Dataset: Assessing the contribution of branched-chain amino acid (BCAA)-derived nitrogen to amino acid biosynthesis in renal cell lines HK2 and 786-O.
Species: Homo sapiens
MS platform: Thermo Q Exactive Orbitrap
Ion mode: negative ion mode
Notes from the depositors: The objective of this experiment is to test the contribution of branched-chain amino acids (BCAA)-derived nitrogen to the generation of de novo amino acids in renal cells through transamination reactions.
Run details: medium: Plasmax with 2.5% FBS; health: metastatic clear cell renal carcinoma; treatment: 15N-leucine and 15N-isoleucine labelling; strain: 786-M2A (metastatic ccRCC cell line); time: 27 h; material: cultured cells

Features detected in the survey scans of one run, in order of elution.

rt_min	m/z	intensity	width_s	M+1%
19.57	80.917	1.7e5	23	-
19.57	96.009	1.6e5	54	-
19.59	115.003	8.6e4	22	-
19.62	125.900	1.5e5	14	-
19.64	156.943	8.7e5	8	-
19.68	105.936	5.0e5	22	-
19.72	125.900	1.4e5	8	-
19.77	76.970	1.7e5	7	-
19.79	146.966	6.3e5	35	-
19.83	123.902	4.2e5	21	-
19.83	255.900	6.5e4	79	-
19.85	144.975	6.8e5	23	-
19.85	96.977	1.9e5	31	-
19.85	99.926	1.0e5	209	-
19.85	115.003	7.0e4	6	-
19.88	105.936	5.6e5	8	-
19.88	80.917	1.9e5	17	-
19.88	76.970	1.6e5	5	-
19.88	196.903	9.0e4	119	-
19.90	84.009	5.3e5	123	-
19.92	95.980	2.7e5	26	-
19.94	96.977	1.9e5	13	-
19.96	121.029	6.0e5	45	-
20.01	80.917	1.9e5	13	-
20.01	125.900	1.7e5	24	-
20.03	105.936	5.0e5	5	-
20.03	134.961	2.6e5	53	-
20.03	107.934	2.6e5	21	-
20.03	308.882	6.2e4	100	-
20.05	115.040	1.9e5	19	-
20.07	121.029	5.2e5	10	-
20.07	92.021	1.4e5	9	-
20.07	322.862	5.7e4	135	-
20.09	123.902	4.0e5	18	-
20.13	157.123	8.3e5	30	-
20.15	148.961	6.0e4	132	-
20.18	105.936	4.9e5	14	-
20.18	107.934	2.3e5	25	-
20.22	129.092	5.0e5	9	-
20.22	120.972	3.7e5	22	-
